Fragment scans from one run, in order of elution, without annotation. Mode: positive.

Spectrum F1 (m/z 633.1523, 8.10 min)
|| mass || height ||
|| 223.059 || 1 ||
|| 224.068 || 1 ||
|| 225.045 || 2 ||
|| 227.047 || 1 ||
|| 285.017 || 1 ||
|| 301.059 || 2 ||
|| 301.145 || 1 ||
|| 303.018 || 1 ||
|| 355.069 || 1 ||
|| 356.069 || 2 ||
|| 357.041 || 1 ||
|| 357.070 || 2 ||
|| 361.030 || 1 ||
|| 633.148 || 100 ||

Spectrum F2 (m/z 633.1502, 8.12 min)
|| mass || height ||
|| 167.053 || 1 ||
|| 223.057 || 1 ||
|| 225.040 || 1 ||
|| 226.953 || 1 ||
|| 227.044 || 1 ||
|| 285.011 || 1 ||
|| 287.008 || 1 ||
|| 299.058 || 2 ||
|| 300.050 || 1 ||
|| 301.061 || 1 ||
|| 355.067 || 1 ||
|| 356.071 || 1 ||
|| 357.065 || 2 ||
|| 633.151 || 100 ||

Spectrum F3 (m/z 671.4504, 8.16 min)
|| mass || height ||
|| 184.072 || 9 ||
|| 301.139 || 41 ||
|| 302.142 || 8 ||
|| 393.294 || 100 ||
|| 394.295 || 38 ||

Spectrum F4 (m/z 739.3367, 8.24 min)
|| mass || height ||
|| 184.068 || 9 ||
|| 189.018 || 7 ||
|| 301.139 || 22 ||
|| 349.061 || 6 ||
|| 401.349 || 5 ||
|| 413.259 || 100 ||
|| 414.231 || 9 ||
|| 414.265 || 29 ||
|| 415.271 || 10 ||
|| 463.298 || 7 ||

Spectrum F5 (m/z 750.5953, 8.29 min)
|| mass || height ||
|| 184.074 || 11 ||
|| 216.923 || 7 ||
|| 301.134 || 8 ||
|| 360.327 || 8 ||
|| 413.261 || 100 ||
|| 414.273 || 24 ||
|| 415.277 || 9 ||

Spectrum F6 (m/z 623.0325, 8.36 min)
|| mass || height ||
|| 289.948 || 11 ||
|| 301.141 || 17 ||
|| 331.951 || 18 ||
|| 351.955 || 13 ||
|| 393.971 || 37 ||
|| 413.975 || 19 ||
|| 415.976 || 9 ||
|| 455.987 || 22 ||
|| 475.994 || 24 ||
|| 477.989 || 42 ||
|| 540.006 || 100 ||
|| 541.009 || 15 ||
|| 558.010 || 28 ||
|| 623.030 || 89 ||

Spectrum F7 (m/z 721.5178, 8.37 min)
|| mass || height ||
|| 158.959 || 5 ||
|| 183.866 || 5 ||
|| 184.072 || 100 ||
|| 184.892 || 5 ||
|| 185.081 || 10 ||
|| 200.952 || 6 ||
|| 282.272 || 5 ||
|| 301.136 || 8 ||
|| 312.275 || 5 ||
|| 393.292 || 13 ||
|| 394.295 || 5 ||
|| 441.298 || 8 ||
|| 719.477 || 6 ||
|| 721.516 || 79 ||

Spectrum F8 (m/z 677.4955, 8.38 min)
|| mass || height ||
|| 128.959 || 6 ||
|| 184.070 || 21 ||
|| 200.101 || 4 ||
|| 200.948 || 10 ||
|| 216.923 || 4 ||
|| 217.044 || 4 ||
|| 230.103 || 4 ||
|| 270.980 || 7 ||
|| 301.142 || 6 ||
|| 327.228 || 7 ||
|| 341.143 || 4 ||
|| 349.047 || 14 ||
|| 350.049 || 7 ||
|| 677.497 || 100 ||

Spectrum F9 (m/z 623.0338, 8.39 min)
|| mass || height ||
|| 125.995 || 8 ||
|| 301.139 || 14 ||
|| 311.946 || 9 ||
|| 331.953 || 15 ||
|| 393.965 || 28 ||
|| 413.973 || 18 ||
|| 415.964 || 18 ||
|| 455.989 || 22 ||
|| 475.994 || 31 ||
|| 477.985 || 37 ||
|| 540.008 || 100 ||
|| 541.011 || 14 ||
|| 558.022 || 39 ||
|| 623.033 || 89 ||

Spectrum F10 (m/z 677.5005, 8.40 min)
|| mass || height ||
|| 134.990 || 4 ||
|| 184.060 || 6 ||
|| 184.078 || 7 ||
|| 200.954 || 13 ||
|| 221.189 || 4 ||
|| 257.116 || 4 ||
|| 258.120 || 4 ||
|| 338.328 || 4 ||
|| 349.043 || 5 ||
|| 349.063 || 5 ||
|| 350.063 || 4 ||
|| 357.197 || 4 ||
|| 675.473 || 5 ||
|| 677.496 || 100 ||

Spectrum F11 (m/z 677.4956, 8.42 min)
|| mass || height ||
|| 135.004 || 4 ||
|| 184.075 || 14 ||
|| 185.078 || 3 ||
|| 200.951 || 17 ||
|| 226.953 || 6 ||
|| 242.842 || 3 ||
|| 289.065 || 3 ||
|| 336.919 || 3 ||
|| 337.088 || 3 ||
|| 349.054 || 6 ||
|| 368.069 || 3 ||
|| 544.241 || 4 ||
|| 675.399 || 3 ||
|| 677.495 || 100 ||

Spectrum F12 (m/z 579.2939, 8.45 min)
|| mass || height ||
|| 301.084 || 7 ||
|| 301.139 || 100 ||
|| 302.144 || 21 ||
|| 303.142 || 6 ||

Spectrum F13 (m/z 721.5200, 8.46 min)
|| mass || height ||
|| 171.083 || 4 ||
|| 184.072 || 49 ||
|| 185.072 || 7 ||
|| 264.270 || 5 ||
|| 265.272 || 12 ||
|| 296.323 || 6 ||
|| 301.140 || 40 ||
|| 302.146 || 11 ||
|| 393.288 || 4 ||
|| 441.291 || 54 ||
|| 442.302 || 17 ||
|| 443.310 || 4 ||
|| 700.566 || 4 ||
|| 721.522 || 100 ||

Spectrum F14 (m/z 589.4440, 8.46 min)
|| mass || height ||
|| 102.122 || 2 ||
|| 134.022 || 3 ||
|| 163.118 || 2 ||
|| 179.130 || 3 ||
|| 195.093 || 3 ||
|| 200.952 || 4 ||
|| 221.065 || 3 ||
|| 335.221 || 3 ||
|| 337.164 || 3 ||
|| 344.977 || 2 ||
|| 381.307 || 3 ||
|| 463.303 || 5 ||
|| 587.407 || 2 ||
|| 589.446 || 100 ||

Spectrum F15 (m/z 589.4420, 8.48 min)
|| mass || height ||
|| 95.088 || 2 ||
|| 109.093 || 2 ||
|| 127.041 || 4 ||
|| 171.065 || 3 ||
|| 177.126 || 2 ||
|| 195.087 || 2 ||
|| 198.975 || 2 ||
|| 218.078 || 3 ||
|| 226.950 || 3 ||
|| 337.155 || 3 ||
|| 457.329 || 2 ||
|| 586.561 || 2 ||
|| 587.462 || 2 ||
|| 589.444 || 100 ||

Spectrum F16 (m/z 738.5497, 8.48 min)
|| mass || height ||
|| 135.005 || 5 ||
|| 150.935 || 5 ||
|| 158.950 || 5 ||
|| 184.074 || 21 ||
|| 200.949 || 5 ||
|| 290.943 || 5 ||
|| 403.354 || 5 ||
|| 413.272 || 13 ||
|| 502.218 || 5 ||
|| 579.453 || 5 ||
|| 611.431 || 5 ||
|| 735.528 || 5 ||
|| 736.558 || 5 ||
|| 738.546 || 100 ||

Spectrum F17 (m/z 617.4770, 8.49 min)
|| mass || height ||
|| 195.101 || 61 ||
|| 287.915 || 11 ||
|| 331.949 || 11 ||
|| 335.177 || 11 ||
|| 335.221 || 63 ||
|| 455.999 || 11 ||
|| 475.996 || 16 ||
|| 477.976 || 23 ||
|| 540.016 || 31 ||
|| 614.472 || 10 ||
|| 615.131 || 11 ||
|| 615.408 || 25 ||
|| 615.452 || 33 ||
|| 617.474 || 100 ||

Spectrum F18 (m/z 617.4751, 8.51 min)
|| mass || height ||
|| 149.027 || 8 ||
|| 195.104 || 12 ||
|| 216.914 || 7 ||
|| 221.115 || 8 ||
|| 313.262 || 6 ||
|| 317.208 || 9 ||
|| 335.217 || 33 ||
|| 393.960 || 7 ||
|| 455.980 || 7 ||
|| 477.990 || 12 ||
|| 540.011 || 23 ||
|| 558.025 || 9 ||
|| 615.460 || 15 ||
|| 617.477 || 100 ||

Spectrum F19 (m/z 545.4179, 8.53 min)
|| mass || height ||
|| 146.986 || 4 ||
|| 184.029 || 3 ||
|| 184.890 || 3 ||
|| 199.085 || 3 ||
|| 207.086 || 3 ||
|| 216.910 || 3 ||
|| 291.151 || 3 ||
|| 293.144 || 6 ||
|| 294.869 || 4 ||
|| 318.140 || 4 ||
|| 419.280 || 4 ||
|| 487.268 || 4 ||
|| 542.558 || 14 ||
|| 545.414 || 100 ||

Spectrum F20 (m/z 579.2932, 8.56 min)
|| mass || height ||
|| 146.983 || 6 ||
|| 184.892 || 7 ||
|| 226.956 || 4 ||
|| 277.214 || 4 ||
|| 298.310 || 4 ||
|| 301.083 || 7 ||
|| 301.141 || 100 ||
|| 302.140 || 19 ||
|| 319.142 || 4 ||

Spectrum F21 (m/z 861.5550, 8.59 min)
|| mass || height ||
|| 163.111 || 18 ||
|| 205.123 || 12 ||
|| 219.174 || 12 ||
|| 365.196 || 11 ||
|| 415.171 || 100 ||
|| 416.182 || 24 ||
|| 441.293 || 24 ||
|| 471.235 || 72 ||
|| 472.241 || 26 ||
|| 527.297 || 72 ||
|| 528.304 || 31 ||
|| 563.177 || 12 ||
|| 563.222 || 20 ||
|| 619.276 || 18 ||

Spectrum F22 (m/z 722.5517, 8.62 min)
|| mass || height ||
|| 101.077 || 2 ||
|| 184.074 || 25 ||
|| 184.883 || 4 ||
|| 185.079 || 4 ||
|| 226.952 || 2 ||
|| 296.320 || 2 ||
|| 301.133 || 8 ||
|| 302.147 || 4 ||
|| 393.300 || 2 ||
|| 441.300 || 15 ||
|| 442.301 || 5 ||
|| 443.303 || 2 ||
|| 539.479 || 2 ||
|| 722.554 || 100 ||

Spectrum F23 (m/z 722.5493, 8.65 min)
|| mass || height ||
|| 184.073 || 47 ||
|| 184.896 || 7 ||
|| 185.077 || 8 ||
|| 216.927 || 12 ||
|| 301.140 || 85 ||
|| 315.159 || 7 ||
|| 329.177 || 7 ||
|| 397.417 || 13 ||
|| 441.295 || 69 ||
|| 442.293 || 39 ||
|| 443.309 || 8 ||
|| 685.440 || 7 ||
|| 720.161 || 6 ||
|| 722.542 || 100 ||

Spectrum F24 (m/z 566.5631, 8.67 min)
|| mass || height ||
|| 97.103 || 6 ||
|| 158.965 || 19 ||
|| 226.953 || 52 ||
|| 243.143 || 7 ||
|| 282.270 || 5 ||
|| 282.307 || 5 ||
|| 283.255 || 7 ||
|| 299.309 || 8 ||
|| 309.337 || 6 ||
|| 310.306 || 12 ||
|| 312.327 || 8 ||
|| 349.051 || 6 ||
|| 564.607 || 23 ||
|| 566.567 || 100 ||

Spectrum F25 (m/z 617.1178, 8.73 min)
|| mass || height ||
|| 158.965 || 3 ||
|| 223.066 || 3 ||
|| 224.064 || 3 ||
|| 225.054 || 3 ||
|| 227.049 || 2 ||
|| 285.013 || 3 ||
|| 287.008 || 2 ||
|| 299.067 || 6 ||
|| 301.037 || 2 ||
|| 301.059 || 2 ||
|| 475.999 || 2 ||
|| 546.267 || 2 ||
|| 615.447 || 2 ||
|| 617.120 || 100 ||

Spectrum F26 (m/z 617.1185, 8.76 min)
|| mass || height ||
|| 216.921 || 4 ||
|| 221.110 || 4 ||
|| 226.954 || 10 ||
|| 300.051 || 4 ||
|| 301.145 || 6 ||
|| 302.055 || 6 ||
|| 336.234 || 4 ||
|| 445.293 || 5 ||
|| 540.008 || 7 ||
|| 586.579 || 4 ||
|| 614.452 || 6 ||
|| 615.440 || 12 ||
|| 615.465 || 16 ||
|| 617.118 || 100 ||

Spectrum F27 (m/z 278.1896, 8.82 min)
|| mass || height ||
|| 117.063 || 12 ||
|| 121.032 || 10 ||
|| 149.023 || 100 ||
|| 150.025 || 12 ||
|| 156.089 || 7 ||
|| 167.028 || 8 ||
|| 191.063 || 8 ||
|| 191.088 || 18 ||
|| 192.095 || 6 ||
|| 203.082 || 7 ||
|| 205.076 || 7 ||
|| 205.101 || 7 ||
|| 233.070 || 7 ||
|| 233.134 || 22 ||

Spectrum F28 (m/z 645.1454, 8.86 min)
|| mass || height ||
|| 134.017 || 3 ||
|| 167.055 || 4 ||
|| 184.876 || 3 ||
|| 200.949 || 3 ||
|| 355.077 || 2 ||
|| 357.060 || 3 ||
|| 359.194 || 3 ||
|| 617.126 || 16 ||
|| 618.110 || 8 ||
|| 619.114 || 9 ||
|| 620.111 || 3 ||
|| 643.410 || 3 ||
|| 643.465 || 3 ||
|| 645.151 || 100 ||

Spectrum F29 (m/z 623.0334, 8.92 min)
|| mass || height ||
|| 216.921 || 12 ||
|| 301.139 || 18 ||
|| 331.942 || 16 ||
|| 393.975 || 22 ||
|| 413.974 || 27 ||
|| 415.970 || 21 ||
|| 455.970 || 26 ||
|| 475.992 || 26 ||
|| 477.990 || 40 ||
|| 540.005 || 100 ||
|| 541.011 || 15 ||
|| 558.016 || 47 ||
|| 621.203 || 15 ||
|| 623.034 || 87 ||

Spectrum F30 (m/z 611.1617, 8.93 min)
|| mass || height ||
|| 135.006 || 1 ||
|| 158.968 || 1 ||
|| 184.891 || 1 ||
|| 200.955 || 2 ||
|| 241.066 || 1 ||
|| 245.080 || 1 ||
|| 252.874 || 1 ||
|| 264.263 || 1 ||
|| 299.065 || 2 ||
|| 544.240 || 1 ||
|| 545.243 || 1 ||
|| 609.139 || 1 ||
|| 609.370 || 1 ||
|| 611.163 || 100 ||

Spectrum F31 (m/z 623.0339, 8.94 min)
|| mass || height ||
|| 226.951 || 11 ||
|| 301.140 || 12 ||
|| 331.947 || 13 ||
|| 393.968 || 23 ||
|| 413.980 || 14 ||
|| 415.960 || 13 ||
|| 455.989 || 21 ||
|| 475.987 || 27 ||
|| 477.990 || 47 ||
|| 478.987 || 12 ||
|| 540.011 || 100 ||
|| 541.006 || 11 ||
|| 558.012 || 31 ||
|| 623.029 || 80 ||

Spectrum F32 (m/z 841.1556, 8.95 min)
|| mass || height ||
|| 158.965 || 14 ||
|| 184.070 || 21 ||
|| 185.084 || 3 ||
|| 186.077 || 3 ||
|| 200.948 || 8 ||
|| 216.917 || 9 ||
|| 226.952 || 19 ||
|| 299.042 || 4 ||
|| 300.055 || 5 ||
|| 362.916 || 8 ||
|| 373.058 || 4 ||
|| 430.917 || 9 ||
|| 431.913 || 4 ||
|| 841.154 || 100 ||

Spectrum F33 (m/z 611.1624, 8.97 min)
|| mass || height ||
|| 104.103 || 2 ||
|| 135.002 || 3 ||
|| 139.114 || 2 ||
|| 200.954 || 9 ||
|| 227.039 || 4 ||
|| 264.256 || 2 ||
|| 270.978 || 3 ||
|| 299.065 || 3 ||
|| 336.926 || 2 ||
|| 469.081 || 3 ||
|| 543.084 || 3 ||
|| 544.243 || 4 ||
|| 609.197 || 2 ||
|| 611.159 || 100 ||

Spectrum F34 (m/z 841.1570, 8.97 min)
|| mass || height ||
|| 158.966 || 8 ||
|| 167.046 || 6 ||
|| 176.070 || 5 ||
|| 184.076 || 26 ||
|| 184.892 || 7 ||
|| 185.080 || 6 ||
|| 200.948 || 13 ||
|| 216.925 || 18 ||
|| 226.874 || 5 ||
|| 226.948 || 39 ||
|| 284.811 || 5 ||
|| 362.926 || 16 ||
|| 430.872 || 5 ||
|| 841.160 || 100 ||

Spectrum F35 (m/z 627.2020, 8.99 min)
|| mass || height ||
|| 158.968 || 11 ||
|| 200.945 || 15 ||
|| 216.925 || 13 ||
|| 226.865 || 10 ||
|| 226.950 || 29 ||
|| 301.144 || 73 ||
|| 302.144 || 23 ||
|| 340.333 || 12 ||
|| 340.357 || 10 ||
|| 349.059 || 19 ||
|| 624.034 || 9 ||
|| 624.625 || 15 ||
|| 625.166 || 19 ||
|| 627.198 || 100 ||

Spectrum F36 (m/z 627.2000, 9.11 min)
|| mass || height ||
|| 158.967 || 9 ||
|| 200.948 || 8 ||
|| 216.925 || 12 ||
|| 218.912 || 8 ||
|| 226.953 || 21 ||
|| 301.138 || 55 ||
|| 302.135 || 6 ||
|| 343.219 || 13 ||
|| 344.229 || 9 ||
|| 349.063 || 8 ||
|| 624.040 || 7 ||
|| 625.174 || 100 ||
|| 625.402 || 6 ||
|| 625.483 || 11 ||

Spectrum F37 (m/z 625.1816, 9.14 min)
|| mass || height ||
|| 216.917 || 8 ||
|| 226.952 || 7 ||
|| 301.137 || 17 ||
|| 340.199 || 4 ||
|| 343.221 || 6 ||
|| 393.977 || 5 ||
|| 475.997 || 4 ||
|| 477.989 || 9 ||
|| 540.004 || 11 ||
|| 558.033 || 4 ||
|| 622.031 || 82 ||
|| 623.036 || 29 ||
|| 623.162 || 8 ||
|| 625.179 || 100 ||

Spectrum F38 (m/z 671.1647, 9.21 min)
|| mass || height ||
|| 135.002 || 2 ||
|| 158.969 || 1 ||
|| 226.038 || 1 ||
|| 226.952 || 1 ||
|| 227.026 || 1 ||
|| 299.064 || 3 ||
|| 323.184 || 1 ||
|| 349.042 || 1 ||
|| 355.063 || 2 ||
|| 357.069 || 1 ||
|| 544.286 || 1 ||
|| 629.371 || 1 ||
|| 669.178 || 4 ||
|| 671.164 || 100 ||

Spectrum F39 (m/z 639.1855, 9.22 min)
|| mass || height ||
|| 129.989 || 5 ||
|| 180.143 || 4 ||
|| 226.923 || 4 ||
|| 226.952 || 6 ||
|| 301.135 || 4 ||
|| 301.164 || 4 ||
|| 311.293 || 4 ||
|| 313.171 || 4 ||
|| 355.170 || 3 ||
|| 415.967 || 3 ||
|| 636.472 || 4 ||
|| 637.020 || 6 ||
|| 637.172 || 47 ||
|| 639.186 || 100 ||

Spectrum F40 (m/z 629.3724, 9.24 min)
|| mass || height ||
|| 158.961 || 3 ||
|| 216.922 || 6 ||
|| 226.955 || 7 ||
|| 244.044 || 3 ||
|| 301.141 || 23 ||
|| 301.192 || 3 ||
|| 302.162 || 4 ||
|| 349.040 || 3 ||
|| 598.570 || 3 ||
|| 626.165 || 6 ||
|| 627.174 || 10 ||
|| 627.422 || 3 ||
|| 627.488 || 3 ||
|| 629.373 || 100 ||

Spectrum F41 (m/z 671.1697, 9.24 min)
|| mass || height ||
|| 184.896 || 6 ||
|| 224.070 || 5 ||
|| 270.979 || 6 ||
|| 301.053 || 5 ||
|| 349.066 || 6 ||
|| 355.069 || 6 ||
|| 356.068 || 4 ||
|| 629.212 || 5 ||
|| 629.375 || 100 ||
|| 630.378 || 50 ||
|| 631.332 || 5 ||
|| 631.384 || 7 ||
|| 669.199 || 7 ||
|| 671.168 || 86 ||

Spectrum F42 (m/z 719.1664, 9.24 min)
|| mass || height ||
|| 184.078 || 3 ||
|| 226.952 || 4 ||
|| 359.029 || 3 ||
|| 361.017 || 3 ||
|| 497.249 || 5 ||
|| 497.282 || 5 ||
|| 498.296 || 3 ||
|| 691.155 || 6 ||
|| 692.128 || 5 ||
|| 692.164 || 4 ||
|| 693.106 || 3 ||
|| 716.193 || 4 ||
|| 717.196 || 3 ||
|| 719.171 || 100 ||

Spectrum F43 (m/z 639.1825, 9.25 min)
|| mass || height ||
|| 123.087 || 12 ||
|| 158.968 || 24 ||
|| 200.948 || 32 ||
|| 216.911 || 14 ||
|| 226.942 || 14 ||
|| 301.143 || 16 ||
|| 310.800 || 10 ||
|| 320.227 || 9 ||
|| 333.235 || 16 ||
|| 599.033 || 11 ||
|| 637.089 || 25 ||
|| 637.175 || 100 ||
|| 637.245 || 10 ||
|| 637.491 || 13 ||

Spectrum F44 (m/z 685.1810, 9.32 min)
|| mass || height ||
|| 216.918 || 2 ||
|| 224.047 || 2 ||
|| 225.047 || 2 ||
|| 226.954 || 2 ||
|| 243.939 || 2 ||
|| 299.056 || 3 ||
|| 300.063 || 2 ||
|| 301.059 || 3 ||
|| 355.073 || 2 ||
|| 356.070 || 1 ||
|| 357.081 || 1 ||
|| 683.161 || 3 ||
|| 683.234 || 2 ||
|| 685.184 || 100 ||

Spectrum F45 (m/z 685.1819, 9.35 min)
|| mass || height ||
|| 158.966 || 6 ||
|| 216.920 || 3 ||
|| 226.952 || 7 ||
|| 299.057 || 4 ||
|| 300.060 || 3 ||
|| 355.074 || 4 ||
|| 357.060 || 5 ||
|| 560.462 || 5 ||
|| 560.502 || 12 ||
|| 682.185 || 4 ||
|| 683.168 || 7 ||
|| 683.228 || 3 ||
|| 683.455 || 4 ||
|| 685.187 || 100 ||

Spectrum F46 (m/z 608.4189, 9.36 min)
|| mass || height ||
|| 135.004 || 3 ||
|| 200.953 || 21 ||
|| 226.934 || 2 ||
|| 226.956 || 2 ||
|| 239.105 || 2 ||
|| 280.905 || 2 ||
|| 301.143 || 2 ||
|| 404.920 || 2 ||
|| 457.260 || 2 ||
|| 569.340 || 2 ||
|| 569.379 || 6 ||
|| 605.588 || 2 ||
|| 606.540 || 2 ||
|| 608.423 || 100 ||

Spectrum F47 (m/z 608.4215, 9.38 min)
|| mass || height ||
|| 134.944 || 7 ||
|| 135.004 || 7 ||
|| 158.966 || 12 ||
|| 176.074 || 7 ||
|| 184.883 || 8 ||
|| 200.954 || 72 ||
|| 226.939 || 8 ||
|| 252.876 || 7 ||
|| 276.965 || 8 ||
|| 311.146 || 7 ||
|| 326.954 || 7 ||
|| 569.366 || 11 ||
|| 606.426 || 10 ||
|| 608.420 || 100 ||

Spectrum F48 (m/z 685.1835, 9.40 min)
|| mass || height ||
|| 225.047 || 2 ||
|| 226.950 || 5 ||
|| 239.100 || 2 ||
|| 245.075 || 3 ||
|| 560.505 || 3 ||
|| 561.500 || 2 ||
|| 625.189 || 3 ||
|| 681.496 || 7 ||
|| 682.444 || 3 ||
|| 682.494 || 6 ||
|| 683.167 || 9 ||
|| 683.447 || 3 ||
|| 683.498 || 3 ||
|| 685.179 || 100 ||

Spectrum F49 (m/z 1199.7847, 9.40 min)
|| mass || height ||
|| 728.687 || 1 ||
|| 897.452 || 1 ||
|| 900.624 || 1 ||
|| 1133.930 || 1 ||
|| 1197.763 || 8 ||
|| 1199.774 || 100 ||

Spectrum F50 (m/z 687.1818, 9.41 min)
|| mass || height ||
|| 684.167 || 7 ||
|| 684.635 || 4 ||
|| 685.076 || 14 ||
|| 685.183 || 100 ||
|| 685.413 || 6 ||
|| 687.187 || 38 ||

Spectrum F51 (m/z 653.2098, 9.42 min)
|| mass || height ||
|| 587.451 || 5 ||
|| 650.204 || 4 ||
|| 651.109 || 4 ||
|| 651.200 || 18 ||
|| 653.204 || 100 ||

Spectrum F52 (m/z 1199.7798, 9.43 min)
|| mass || height ||
|| 729.270 || 1 ||
|| 731.289 || 2 ||
|| 921.610 || 1 ||
|| 922.586 || 1 ||
|| 1187.963 || 1 ||
|| 1197.679 || 2 ||
|| 1197.780 || 3 ||
|| 1199.773 || 100 ||

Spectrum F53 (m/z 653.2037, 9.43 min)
|| mass || height ||
|| 173.094 || 5 ||
|| 175.015 || 5 ||
|| 341.069 || 5 ||
|| 374.252 || 5 ||
|| 374.320 || 5 ||
|| 651.157 || 13 ||
|| 651.550 || 5 ||
|| 653.208 || 100 ||

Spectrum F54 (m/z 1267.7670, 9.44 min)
|| mass || height ||
|| 226.028 || 5 ||
|| 811.540 || 5 ||
|| 1197.779 || 5 ||
|| 1199.532 || 7 ||
|| 1199.598 || 14 ||
|| 1199.788 || 100 ||
|| 1200.485 || 8 ||
|| 1200.553 || 5 ||
|| 1200.782 || 83 ||
|| 1201.670 || 6 ||
|| 1201.773 || 21 ||
|| 1202.746 || 8 ||
|| 1202.804 || 6 ||

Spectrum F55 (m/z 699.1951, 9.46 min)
|| mass || height ||
|| 158.957 || 6 ||
|| 158.970 || 9 ||
|| 223.054 || 7 ||
|| 225.041 || 12 ||
|| 226.917 || 9 ||
|| 226.953 || 22 ||
|| 299.058 || 17 ||
|| 355.068 || 13 ||
|| 359.009 || 8 ||
|| 560.491 || 7 ||
|| 696.212 || 8 ||
|| 697.140 || 9 ||
|| 697.205 || 21 ||
|| 699.195 || 100 ||

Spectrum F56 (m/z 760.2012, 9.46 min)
|| mass || height ||
|| 184.074 || 22 ||
|| 223.063 || 77 ||
|| 225.043 || 45 ||
|| 285.009 || 23 ||
|| 299.058 || 100 ||
|| 300.060 || 38 ||
|| 301.054 || 23 ||
|| 355.068 || 82 ||
|| 356.070 || 43 ||
|| 357.067 || 21 ||
|| 359.028 || 44 ||
|| 360.029 || 25 ||
|| 371.092 || 38 ||
|| 373.073 || 29 ||

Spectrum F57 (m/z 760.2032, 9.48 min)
|| mass || height ||
|| 223.063 || 72 ||
|| 225.043 || 35 ||
|| 285.008 || 30 ||
|| 299.059 || 86 ||
|| 300.066 || 27 ||
|| 355.069 || 100 ||
|| 356.073 || 41 ||
|| 357.066 || 25 ||
|| 359.028 || 15 ||
|| 371.101 || 26 ||
|| 373.080 || 17 ||
|| 429.090 || 19 ||
|| 757.252 || 58 ||
|| 758.253 || 52 ||

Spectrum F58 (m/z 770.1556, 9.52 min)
|| mass || height ||
|| 226.951 || 5 ||
|| 766.154 || 49 ||
|| 767.154 || 100 ||
|| 768.154 || 74 ||
|| 770.154 || 13 ||

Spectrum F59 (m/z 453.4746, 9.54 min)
|| mass || height ||
|| 135.001 || 3 ||
|| 184.888 || 4 ||
|| 186.220 || 30 ||
|| 187.224 || 8 ||
|| 214.251 || 25 ||
|| 215.254 || 4 ||
|| 229.226 || 4 ||
|| 242.191 || 3 ||
|| 242.284 || 34 ||
|| 243.285 || 4 ||
|| 257.249 || 3 ||
|| 398.356 || 3 ||
|| 399.337 || 3 ||
|| 453.473 || 100 ||

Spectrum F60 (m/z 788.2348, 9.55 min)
|| mass || height ||
|| 158.960 || 9 ||
|| 184.071 || 100 ||
|| 216.924 || 8 ||
|| 226.953 || 20 ||
|| 239.100 || 5 ||
|| 343.030 || 6 ||
|| 417.057 || 4 ||
|| 785.150 || 5 ||
|| 785.549 || 5 ||
|| 786.198 || 5 ||

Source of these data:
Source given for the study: animalia
Acquired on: maXis
Preparation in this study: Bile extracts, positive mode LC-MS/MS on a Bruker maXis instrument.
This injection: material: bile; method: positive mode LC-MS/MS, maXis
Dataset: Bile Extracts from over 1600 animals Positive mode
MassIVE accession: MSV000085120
